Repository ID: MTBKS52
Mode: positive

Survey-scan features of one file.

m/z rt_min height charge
678.573 4.43 1.4e1 1
528.278 4.45 1.5e1 -
804.423 4.46 5.6e1 3
130.966 4.46 4.4e1 -
597.176 4.46 3.8e1 -
663.114 4.46 2.3e1 -
102.089 4.46 2.5e1 -
155.034 4.46 2.3e1 -
805.121 4.46 1.5e1 -
736.741 4.47 6.7e1 3
737.397 4.47 4.7e1 -
536.223 4.47 3.3e1 -
346.232 4.47 2.7e1 -
209.075 4.49 2.1e1 -
100.507 4.49 1.3e1 -
612.173 4.50 3.1e1 -
127.039 4.50 1.3e1 -
777.070 4.52 2.7e1 -
628.171 4.52 1.4e1 -
331.088 4.53 1.4e1 -
154.993 4.54 2.7e1 -
716.114 4.54 2.5e1 -
566.164 4.54 1.7e1 -
110.021 4.54 1.5e1 -
711.174 4.55 4.3e1 -
496.217 4.56 6.6e1 -
186.957 4.56 3.0e1 -
128.952 4.57 4.4e1 -
612.164 4.57 2.1e1 -
756.323 4.58 3.2e1 -
111.984 4.58 2.2e1 -
462.267 4.59 2.3e1 -
581.149 4.61 6.1e1 -
363.134 4.61 5.9e1 -
607.168 4.61 2.5e1 -
356.226 4.62 4.5e1 -
370.244 4.62 4.3e1 -
481.234 4.62 3.3e1 -
112.016 4.62 2.0e1 -
115.964 4.62 1.6e1 -
369.115 4.63 4.7e1 -
193.084 4.63 4.0e1 -
575.158 4.63 1.7e1 -
339.068 4.64 5.0e1 -
137.061 4.65 6.7e1 -
505.201 4.65 6.5e1 -
375.004 4.68 3.0e1 -
540.240 4.68 5.6e1 -
148.048 4.68 4.5e1 -
332.157 4.68 3.8e1 -
280.061 4.68 3.1e1 -
342.142 4.69 1.5e1 -
851.252 4.70 2.8e1 -
557.155 4.71 4.7e1 -
584.233 4.71 2.2e1 -
735.904 4.73 1.9e1 -
110.013 4.73 1.4e1 -
831.229 4.74 5.8e1 1
111.982 4.74 1.6e1 -
177.055 4.74 1.4e1 -
656.193 4.74 5.5e1 -
698.734 4.74 1.7e1 -
113.964 4.75 6.4e1 -
344.250 4.76 4.7e1 -
154.996 4.78 2.4e1 -
552.219 4.78 2.0e1 -
597.160 4.78 1.9e1 -
115.968 4.78 1.5e1 -
186.956 4.79 3.2e1 -
343.115 4.79 2.2e1 -
552.309 4.79 1.8e1 -
626.277 4.79 3.9e1 -
112.015 4.79 1.7e1 -
758.343 4.81 4.5e1 3
757.190 4.82 1.9e1 -
579.169 4.82 1.9e1 -
334.986 4.83 1.9e1 -
800.191 4.84 4.8e1 -
165.053 4.84 4.4e1 -
856.133 4.84 3.4e1 -
209.152 4.84 2.5e1 -
429.076 4.84 2.1e1 -
828.141 4.84 1.5e1 -
1601.440 4.85 6.5e1 -
854.131 4.85 6.0e1 -
428.074 4.85 3.7e1 -
678.082 4.85 3.4e1 -
395.202 4.85 2.0e1 -
448.089 4.85 1.4e1 -
1293.339 4.85 4.6e1 -
211.134 4.85 3.4e1 -
763.173 4.85 1.8e1 -
1511.396 4.86 5.5e1 -
195.063 4.86 4.3e1 -
1625.340 4.86 3.6e1 -
1565.305 4.86 3.4e1 -
1265.330 4.86 1.8e1 -
810.164 4.86 1.5e1 -
1594.342 4.87 4.8e1 1
1596.299 4.87 3.4e1 -
819.198 4.87 2.2e1 -
1513.393 4.87 1.7e1 -
770.208 4.88 6.8e1 -
648.069 4.89 4.7e1 -
649.079 4.89 3.7e1 -
413.067 4.89 3.5e1 -
414.071 4.89 2.5e1 -
479.110 4.89 2.3e1 -
414.564 4.89 1.5e1 -
626.284 4.90 3.5e1 -
729.505 4.90 2.9e1 -
111.985 4.90 1.8e1 -
463.121 4.91 5.9e1 -
625.169 4.91 5.8e1 -
569.178 4.91 2.4e1 -
626.185 4.91 1.8e1 -
110.018 4.92 1.5e1 -
712.245 4.94 3.3e1 -
597.290 4.94 1.8e1 -
596.160 4.96 4.2e1 -
182.188 4.97 6.3e1 -
495.129 4.98 4.7e1 -
154.999 4.98 2.7e1 -
700.184 4.99 4.8e1 -
624.272 5.00 4.3e1 -
578.157 5.01 5.6e1 -
534.205 5.01 3.6e1 -
189.091 5.01 4.9e1 -
515.175 5.01 2.8e1 -
531.157 5.01 1.7e1 -
371.207 5.02 5.3e1 -
102.091 5.02 2.4e1 -
201.008 5.02 1.4e1 -
209.150 5.03 6.3e1 -
565.140 5.03 2.8e1 -
577.298 5.03 2.7e1 -
819.716 5.03 2.0e1 -
115.966 5.03 1.6e1 -
638.180 5.04 3.2e1 -
610.177 5.05 6.5e1 -
331.082 5.06 6.1e1 -
589.193 5.06 4.6e1 -
596.282 5.06 4.5e1 -
559.166 5.07 4.2e1 -
169.972 5.08 1.5e1 -
689.198 5.09 5.1e1 -
307.099 5.10 6.4e1 -
127.040 5.11 3.4e1 -
177.052 5.12 3.0e1 -
378.238 5.12 1.8e1 -
838.398 5.12 1.4e1 -
158.000 5.12 1.4e1 -
128.952 5.13 5.2e1 -
393.203 5.14 5.4e1 -
102.091 5.16 2.4e1 -
588.322 5.17 5.2e1 -
111.981 5.18 1.9e1 -
655.188 5.18 4.7e1 -
111.018 5.19 5.6e1 -
315.228 5.19 3.4e1 -
477.284 5.20 5.2e1 -
520.193 5.20 3.6e1 -
112.962 5.20 1.9e1 -
185.980 5.20 1.4e1 -
128.950 5.21 4.7e1 -
186.959 5.21 3.3e1 -
504.188 5.21 2.8e1 -
357.132 5.22 6.8e1 -
341.139 5.22 2.4e1 -
209.151 5.23 3.5e1 -
802.222 5.23 1.5e1 -
263.973 5.23 6.3e1 1
401.159 5.23 5.2e1 -
550.236 5.23 2.7e1 -
353.089 5.24 5.8e1 -
892.195 5.24 3.3e1 -
891.174 5.25 5.4e1 -
538.250 5.26 1.9e1 -
182.986 5.28 1.4e1 -
1530.289 5.29 6.7e1 -
1241.386 5.29 4.6e1 -
1477.376 5.29 4.3e1 -
541.119 5.29 2.6e1 -
383.140 5.29 1.4e1 -
830.175 5.30 4.4e1 -
633.081 5.30 3.1e1 -
984.248 5.30 2.3e1 -
634.072 5.30 1.4e1 -
689.204 5.31 3.8e1 -
509.129 5.31 2.4e1 -
589.080 5.32 2.3e1 -
546.045 5.32 1.8e1 -
631.102 5.33 1.8e1 -
191.138 5.34 1.6e1 -
331.076 5.34 3.9e1 -
149.132 5.36 3.2e1 -
110.019 5.37 1.7e1 -
169.972 5.39 1.9e1 -
100.510 5.39 1.5e1 -
835.261 5.40 5.0e1 -
